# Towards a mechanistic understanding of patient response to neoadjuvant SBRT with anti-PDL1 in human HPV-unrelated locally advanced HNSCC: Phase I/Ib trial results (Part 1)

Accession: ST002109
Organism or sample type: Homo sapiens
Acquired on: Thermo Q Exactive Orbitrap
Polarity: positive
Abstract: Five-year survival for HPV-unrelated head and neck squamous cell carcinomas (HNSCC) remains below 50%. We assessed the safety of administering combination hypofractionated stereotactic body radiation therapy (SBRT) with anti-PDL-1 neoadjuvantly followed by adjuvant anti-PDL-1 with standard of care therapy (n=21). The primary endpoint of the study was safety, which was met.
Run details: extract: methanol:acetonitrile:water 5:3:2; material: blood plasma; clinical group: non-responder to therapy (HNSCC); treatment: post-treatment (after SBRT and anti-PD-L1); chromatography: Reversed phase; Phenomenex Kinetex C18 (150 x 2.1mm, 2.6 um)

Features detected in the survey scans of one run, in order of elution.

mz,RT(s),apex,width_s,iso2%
151.070,139,7.7e3,8,-
105.043,139,1.3e5,2,-
113.060,139,5.6e4,3,-
366.373,139,4.5e4,6,-
146.118,139,4.1e4,2,-
253.227,139,3.9e4,3,-
108.081,139,3.5e4,2,-
219.174,139,2.7e4,2,-
272.258,139,1.9e4,3,-
299.258,139,1.7e4,14,-
129.139,139,1.2e4,5,-
86.084,139,9.9e3,18,-
192.124,139,8.8e3,6,-
140.126,139,8.1e3,4,-
426.357,140,1.7e5,3,-
77.044,140,3.3e4,15,-
82.639,140,2.6e4,2,-
83.487,140,2.6e4,4,-
83.040,140,2.0e4,5,-
319.058,140,1.9e4,8,-
297.242,140,1.6e4,8,-
239.095,140,1.5e4,2,-
221.084,140,1.4e4,3,-
292.121,140,9.7e3,10,-
595.135,140,9.6e3,15,-
87.045,140,8.0e3,5,-
194.140,140,7.8e3,3,-
240.232,140,7.0e3,2,-
123.056,140,1.7e5,7,-
131.082,140,1.6e5,46,-
79.022,140,1.5e5,22,-
111.056,140,1.4e5,35,-
115.051,140,1.4e5,5,-
136.062,140,1.4e5,16,-
112.063,140,1.2e5,29,-
184.957,140,1.8e4,7,-
298.082,140,1.6e4,34,-
145.097,140,1.6e4,21,-
158.081,140,1.5e4,4,-
146.081,140,1.3e4,43,-
66.035,140,1.2e4,3,-
152.071,140,1.1e4,18,-
178.097,140,1.1e4,10,-
109.059,140,1.1e4,6,-
85.062,140,1.1e4,8,-
150.077,140,1.0e4,3,-
70.041,140,9.6e3,4,-
538.149,140,9.4e3,6,-
67.030,140,8.9e3,7,-
248.059,140,8.9e3,5,-
130.098,140,8.5e3,3,-
89.060,140,8.1e3,6,-
83.037,140,7.9e3,4,-
227.104,140,7.9e3,7,-
189.077,140,7.6e3,8,-
70.030,140,7.0e3,8,-
121.040,140,6.8e3,3,-
109.102,140,1.2e4,18,-
132.066,140,9.4e3,7,-
238.130,141,1.8e5,91,-
205.086,141,1.8e4,4,-
299.079,141,1.7e4,20,-
241.074,141,1.5e4,10,-
170.081,141,1.4e4,20,-
224.067,141,1.2e4,10,-
279.159,141,5.8e4,4,-
301.141,141,1.1e4,3,-
190.050,141,1.1e4,4,-
149.023,142,6.7e4,4,-
326.378,142,1.7e4,3,-
124.076,142,1.0e4,11,-
146.060,142,7.1e3,5,-
180.113,142,1.1e4,5,-
340.357,142,4.2e4,6,-
284.331,142,2.3e4,2,-
611.166,142,1.5e4,17,-
85.029,142,1.5e4,13,-
447.117,142,1.4e4,21,-
465.128,142,1.2e4,15,-
154.990,142,1.2e4,5,-
391.284,142,1.2e4,25,-
172.170,142,1.0e4,5,-
178.072,142,9.6e3,8,-
79.042,142,9.0e3,14,-
154.093,142,8.5e3,11,-
203.093,142,8.3e3,5,-
768.587,142,8.0e3,2,-
123.069,142,7.7e3,2,-
155.093,143,2.4e4,7,-
464.131,143,1.7e4,18,-
215.128,143,1.6e4,22,-
813.682,143,1.5e4,6,-
153.066,143,1.3e4,10,-
595.156,143,1.2e4,31,-
142.050,143,1.2e4,15,-
196.091,143,1.1e4,6,-
219.107,143,1.0e4,7,-
115.070,143,9.2e3,3,-
207.033,143,7.6e3,6,-
322.077,143,1.3e4,25,-
